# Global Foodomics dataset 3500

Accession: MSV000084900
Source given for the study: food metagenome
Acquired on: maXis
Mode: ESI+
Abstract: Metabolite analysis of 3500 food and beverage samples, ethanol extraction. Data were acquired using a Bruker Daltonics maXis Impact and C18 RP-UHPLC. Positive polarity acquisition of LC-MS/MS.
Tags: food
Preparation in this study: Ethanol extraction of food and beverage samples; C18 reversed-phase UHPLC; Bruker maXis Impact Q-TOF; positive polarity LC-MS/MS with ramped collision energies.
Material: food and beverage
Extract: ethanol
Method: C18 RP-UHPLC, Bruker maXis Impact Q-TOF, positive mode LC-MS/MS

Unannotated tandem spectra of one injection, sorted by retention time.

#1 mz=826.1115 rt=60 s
622.0278=100;
188.0701=26;
623.0316=14;
205.0979=14;
203.0547=5;
189.0737=4;
624.0376=3

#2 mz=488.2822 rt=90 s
488.2850=100;
175.1202=29;
86.0979=17;
173.1288=16;
201.1244=15;
271.1750=12;
201.0878=8;
358.2028=6;
296.1568=5

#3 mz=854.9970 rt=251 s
288.1178=100;
387.1880=79;
854.9952=39;
270.1080=30;
605.3641=25;
388.1945=24;
605.8655=23;
500.2726=20;
662.4044=14;
627.3817=12;
289.1219=12;
244.1641=11;
628.3855=10;
661.9017=8;
199.0722=6;
217.0840=6;
359.1950=6;
388.1534=5

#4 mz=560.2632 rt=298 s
560.2632=100;
524.2419=42;
337.2505=29;
506.2300=27;
558.2438=14;
522.2292=14;
525.2484=12;
557.2484=11;
554.2476=11;
244.0223=8;
504.2242=7;
507.2313=6;
526.2427=5;
319.2437=4;
338.2605=4;
242.0041=4;
397.1286=4;
500.2183=3

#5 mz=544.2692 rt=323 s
544.2668=100;
526.2578=55;
527.2629=15;
508.2485=11;
528.2619=10;
242.0105=9;
524.2582=7;
509.2510=6;
542.2479=6;
461.3211=6;
538.2506=5;
541.2537=5

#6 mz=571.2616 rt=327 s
571.2605=100;
475.3404=28;
553.2508=8;
476.3462=8;
457.3323=7;
554.2499=4;
535.2369=3;
491.3170=2;
458.3343=1;
477.3490=1;
517.2313=1

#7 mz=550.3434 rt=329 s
399.3256=100;
417.3362=48;
381.3137=34;
475.3462=31;
400.3312=25;
418.3424=18;
382.3224=10;
255.2092=8;
457.3289=7;
227.1808=7;
213.1647=7;
401.3297=5

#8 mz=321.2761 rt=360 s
209.1512=100;
321.2732=13;
210.1538=12;
209.1099=6;
127.0713=5

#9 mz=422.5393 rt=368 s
130.9995=100

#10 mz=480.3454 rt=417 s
184.0727=100;
104.1077=80;
480.3425=52;
125.0012=41;
86.0975=12;
185.0799=6;
97.1025=5;
478.3154=5

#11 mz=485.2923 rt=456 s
341.3069=100;
342.3076=50;
310.3100=14;
311.3141=13;
184.0743=12;
485.2925=5;
109.1043=4;
343.3141=4;
173.0195=4;
111.1180=4;
193.1570=3;
216.0655=3

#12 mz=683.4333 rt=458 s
683.4348=100;
184.0744=17;
622.0306=10;
157.0495=3;
497.3496=3;
341.3093=2

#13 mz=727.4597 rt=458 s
727.4598=100;
184.0749=27;
584.5757=6;
503.3821=5;
585.5861=4;
236.2366=4;
504.3661=4;
602.5779=4

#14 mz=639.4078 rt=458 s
639.4091=100;
184.0732=17

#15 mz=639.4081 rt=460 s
639.4059=100;
184.0731=15

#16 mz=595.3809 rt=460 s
595.3822=100;
184.0731=23;
185.0747=2

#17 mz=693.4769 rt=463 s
693.4752=100;
184.0735=24;
185.0769=2

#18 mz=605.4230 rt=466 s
605.4235=100;
184.0745=13;
425.3260=2;
341.1754=1

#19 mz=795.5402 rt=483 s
795.5435=100;
184.0742=83;
793.4899=19;
425.2680=7;
367.1956=5;
185.0759=5;
124.9988=5;
422.2527=4

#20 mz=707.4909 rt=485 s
707.4922=100;
184.0737=11;
367.2801=2;
185.0755=2;
291.2320=2;
247.2047=1;
133.0896=1

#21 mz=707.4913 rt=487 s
707.4891=100;
184.0739=56;
649.3514=6;
185.0777=5;
205.1111=4

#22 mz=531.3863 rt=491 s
531.3867=100;
184.0788=6

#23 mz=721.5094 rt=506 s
721.5078=100;
184.0736=19;
577.5239=3

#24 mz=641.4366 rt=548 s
641.4323=100

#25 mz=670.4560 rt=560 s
670.4555=100;
184.0740=21;
667.4061=5;
622.0132=5

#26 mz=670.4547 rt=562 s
670.4548=100;
184.0740=86;
667.3990=9;
622.0176=5;
260.2434=5;
185.0746=5;
668.4089=4;
623.0456=4

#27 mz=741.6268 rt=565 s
602.5876=100;
184.0738=70;
584.5744=48;
603.5919=38;
585.5779=19;
236.2391=14;
140.0508=6;
390.3769=6;
604.5846=6;
614.5940=5;
586.5916=4;
185.0751=3;
264.2696=3;
391.3725=3;
121.1031=3;
741.6289=3

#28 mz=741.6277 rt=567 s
602.5889=100;
184.0732=87;
584.5774=51;
603.5905=43;
585.5785=26;
236.2384=15;
604.5928=8;
140.0491=8;
390.3725=5;
604.5421=5;
605.5482=5;
586.5818=5;
596.5827=4;
184.0258=4;
603.4767=3;
124.9989=3;
237.2378=3;
185.0760=3;
723.6248=3

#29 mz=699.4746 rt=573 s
699.4764=100;
184.0745=44;
175.1358=4;
236.2368=4;
311.2943=3

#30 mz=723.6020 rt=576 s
723.5997=100;
184.0742=62;
602.5809=6;
185.0762=3;
584.5708=3;
720.5826=3;
236.2397=2;
603.5895=2;
549.4926=2;
585.5847=2;
721.5955=1;
721.5477=1

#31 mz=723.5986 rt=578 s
184.0732=100;
723.6008=46;
602.5860=8;
584.5745=6;
185.0780=6;
720.5527=5;
721.5880=3;
549.4949=3;
603.5832=3;
550.4894=3;
585.5893=3

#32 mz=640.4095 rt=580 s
640.4084=100;
617.4196=8;
617.9135=7

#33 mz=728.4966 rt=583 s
728.4980=100;
184.0735=86;
602.5865=30;
584.5800=18;
603.5920=10;
585.5792=8;
236.2354=6;
604.5891=5;
185.0780=4;
339.2939=4;
586.5758=4;
390.3760=4;
124.9999=4;
157.1035=3;
709.6089=3

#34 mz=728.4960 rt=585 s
728.4966=100;
184.0739=92;
602.5854=21;
584.5812=10;
603.5886=9;
236.2411=5;
185.0767=4;
726.5010=4;
585.5808=4;
390.3745=3;
588.5737=3;
339.2935=3;
340.2891=3;
605.5964=2;
586.5870=2;
264.2719=2

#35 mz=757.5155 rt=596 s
184.0739=100;
757.5167=98;
393.3388=18;
755.4553=9;
185.0771=5;
394.3378=4;
279.2697=3;
447.2850=2

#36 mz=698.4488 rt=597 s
698.4504=100;
514.4598=21;
638.4474=17;
184.0755=16;
515.4650=6;
384.3268=5;
639.4615=5;
146.9821=4;
401.3498=4;
695.5281=4;
339.2847=4;
676.4512=4;
236.2370=3;
675.9457=3;
696.5143=2;
640.4536=2

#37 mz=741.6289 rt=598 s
184.0737=100;
602.5888=36;
584.5778=16;
603.5932=14;
585.5856=7;
236.2373=4;
185.0740=4;
390.3721=3;
140.0493=3;
168.0802=3;
447.2891=2;
604.5967=2;
186.0769=2;
313.2007=2;
738.5363=2

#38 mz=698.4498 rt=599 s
698.4487=100;
514.4616=16;
184.0733=12;
638.4515=11;
675.4464=10;
639.4556=7;
675.9529=6;
384.3271=5;
339.2912=4;
515.4601=4;
87.0453=3;
359.2003=2;
574.5583=2;
417.2477=2;
665.5958=2;
146.9826=2;
649.4143=2;
695.5434=2;
360.2616=2;
401.3474=2

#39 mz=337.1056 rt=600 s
184.0744=100;
264.2681=75;
88.0770=51;
125.0003=23;
265.2688=15

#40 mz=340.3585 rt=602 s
340.3582=100;
184.0739=25;
338.3432=19;
264.2688=16;
88.0779=10;
125.0006=4;
265.2747=4
